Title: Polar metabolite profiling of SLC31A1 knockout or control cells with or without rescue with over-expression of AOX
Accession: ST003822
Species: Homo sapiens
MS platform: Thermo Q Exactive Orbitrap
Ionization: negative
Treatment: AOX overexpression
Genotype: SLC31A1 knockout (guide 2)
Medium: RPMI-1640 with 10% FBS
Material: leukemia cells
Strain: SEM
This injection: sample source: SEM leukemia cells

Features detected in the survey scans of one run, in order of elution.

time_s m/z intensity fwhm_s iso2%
459 351.038 1.5e5 5 -
459 87.045 1.5e5 18 -
459 467.085 9.7e4 8 -
459 405.048 9.1e4 5 -
459 420.087 8.6e4 17 -
459 336.076 7.9e4 5 -
459 200.986 7.6e4 8 -
460 391.089 6.9e5 28 -
460 376.051 3.0e5 11 -
461 80.965 1.1e6 46 -
461 425.094 3.2e5 21 -
461 86.025 2.8e5 27 -
461 295.068 2.8e5 15 -
461 283.067 2.3e5 22 -
461 278.041 2.2e5 12 -
461 132.038 2.2e5 9 -
461 333.084 1.7e5 36 -
461 327.048 1.5e5 9 -
461 266.999 1.5e5 12 -
461 353.009 1.4e5 15 -
461 84.009 1.1e5 20 -
461 402.992 1.1e5 8 -
461 405.085 1.1e5 11 -
461 387.058 9.5e4 29 -
461 229.959 8.2e4 15 -
461 125.002 8.2e4 6 -
461 370.063 7.8e4 5 -
461 247.995 7.7e4 8 -
461 161.046 7.3e4 9 -
462 389.074 5.8e5 24 -
462 223.046 3.0e5 20 -
462 98.025 2.5e5 55 -
462 287.053 2.4e5 15 -
462 179.056 1.7e5 27 -
462 204.052 1.5e5 15 -
462 153.031 1.2e5 26 -
462 205.036 1.1e5 6 -
462 248.078 9.9e4 15 -
462 146.018 9.2e4 11 -
462 250.065 8.4e4 6 -
463 349.015 2.1e5 13 -
463 372.079 1.4e5 16 -
464 96.970 1.6e6 8 -
464 163.016 4.9e5 16 -
464 111.020 2.4e5 21 -
464 380.065 2.2e5 6 -
464 365.073 1.6e5 30 -
464 392.093 1.4e5 24 -
464 216.052 7.5e4 6 -
465 305.024 1.5e5 9 -
465 249.062 6.4e5 15 -
465 174.013 5.3e5 28 -
465 350.976 2.6e5 3 -
465 162.966 1.5e5 8 -
465 258.023 1.5e5 9 -
465 292.056 1.3e5 7 -
465 231.032 1.0e5 7 -
465 357.058 9.1e4 8 -
467 267.072 2.3e5 13 -
467 247.063 1.5e5 10 -
467 397.063 1.1e5 13 -
467 535.054 9.7e4 10 -
468 366.073 6.1e5 9 -
468 291.053 9.9e5 8 -
468 71.014 7.2e5 9 -
468 83.014 3.9e5 9 -
468 353.054 3.5e5 11 -
468 163.044 2.1e5 7 -
468 459.100 2.1e5 16 -
468 373.063 2.0e5 15 -
468 365.084 1.4e5 6 -
468 447.077 1.4e5 18 -
468 347.062 1.2e5 12 -
468 399.097 1.1e5 4 -
468 129.092 1.1e5 7 -
468 370.064 1.0e5 6 -
468 381.068 8.9e4 12 -
468 383.084 8.0e4 6 -
469 446.991 6.0e5 9 -
469 515.035 5.2e5 6 -
470 201.052 8.2e5 10 -
470 167.021 3.2e5 10 -
470 189.004 3.1e5 37 -
470 365.014 2.5e5 9 -
470 290.057 2.4e5 9 -
470 350.043 2.4e5 12 -
470 352.058 1.2e5 10 -
470 230.067 1.2e5 7 -
470 426.097 1.1e5 10 -
470 378.014 7.8e4 4 -
471 489.088 1.1e5 7 -
471 309.053 5.9e5 5 -
471 211.002 5.4e5 15 -
471 133.014 4.5e5 28 -
471 213.982 4.2e5 55 -
471 377.073 3.4e5 11 -
471 418.996 3.4e5 7 -
471 371.030 2.9e5 7 -
471 369.086 2.8e5 9 -
471 354.069 2.4e5 10 -
471 330.077 2.4e5 9 -
471 356.056 2.3e5 22 -
471 441.089 2.1e5 21 -
471 394.009 2.1e5 7 -
471 293.069 1.6e5 7 -
471 277.944 1.5e5 4 -
471 353.018 1.4e5 4 -
471 325.059 1.0e5 6 -
471 248.047 9.7e4 9 -
471 397.009 9.3e4 3 -
471 294.083 9.1e4 4 -
471 489.054 8.9e4 4 -
471 383.028 7.9e4 4 -
473 185.009 1.3e6 13 -
473 219.051 1.2e6 16 -
473 263.058 1.1e6 7 -
473 71.014 1.1e6 4 -
473 196.055 7.6e5 15 -
473 487.040 5.8e5 6 -
473 228.000 2.8e5 9 -
473 351.056 2.5e5 9 -
473 342.022 2.3e5 6 -
473 220.984 1.9e5 13 -
473 359.084 1.5e5 7 -
473 362.081 1.2e5 4 -
473 357.069 1.2e5 12 -
473 343.016 1.1e5 4 -
473 331.088 9.7e4 4 -
474 339.075 1.6e6 12 -
474 341.019 1.4e6 7 -
474 249.042 4.5e5 9 -
474 197.808 3.2e5 7 -
474 353.037 2.2e5 16 -
474 413.095 1.7e5 6 -
474 395.085 1.5e5 4 -
474 247.027 1.4e5 4 -
474 260.050 1.3e5 4 -
474 405.087 1.2e5 4 -
474 326.073 9.7e4 3 -
475 313.024 1.2e6 9 -
475 295.013 2.9e5 9 -
476 320.999 1.2e6 12 -
476 321.047 9.3e5 21 -
476 228.994 9.0e5 25 -
476 310.067 8.7e5 10 -
476 226.013 8.1e5 24 -
476 155.000 7.3e5 12 -
476 162.971 5.7e5 7 -
476 338.078 4.0e5 10 -
476 323.009 3.7e5 10 -
476 361.078 3.5e5 14 -
476 138.038 3.1e5 7 -
476 459.046 3.0e5 7 -
476 403.556 2.4e5 7 -
476 335.061 2.3e5 6 -
476 391.001 2.2e5 7 -
476 431.051 2.2e5 4 -
476 237.062 1.8e5 4 -
476 387.057 1.5e5 4 -
476 323.027 1.4e5 4 -
476 229.959 1.3e5 4 -
477 228.010 4.2e5 8 -
477 192.989 2.2e5 7 -
477 343.035 1.9e5 10 -
477 250.029 1.6e5 4 -
477 372.079 1.4e5 3 -
477 84.009 1.4e5 6 -
477 229.997 1.2e5 4 -
479 316.991 6.4e5 9 -
479 189.041 4.2e5 15 -
479 311.052 4.1e5 13 -
479 343.053 3.1e5 10 -
479 88.988 3.0e5 10 -
479 273.073 2.3e5 4 -
479 341.074 1.9e5 6 -
479 377.035 1.7e5 28 -
479 322.994 1.6e5 9 -
479 258.985 1.6e5 4 -
479 322.002 1.5e5 10 -
479 441.034 1.5e5 4 -
479 292.087 1.4e5 4 -
479 276.073 1.3e5 4 -
479 276.988 1.2e5 4 -
479 277.146 1.2e5 4 -
479 391.066 1.1e5 13 -
480 315.057 2.0e5 7 -
480 249.025 1.6e6 41 -
480 145.005 1.4e6 10 -
480 210.983 7.2e5 16 -
480 112.986 5.1e5 46 -
480 158.993 4.6e5 7 -
480 163.081 3.6e5 6 -
480 193.024 3.5e5 6 -
480 487.095 1.4e5 4 -
480 248.078 1.4e5 3 -
480 437.072 1.4e5 9 -
480 277.038 1.3e5 4 -
482 145.002 8.6e5 6 -
482 144.994 3.9e5 10 -
482 305.016 3.5e5 9 -
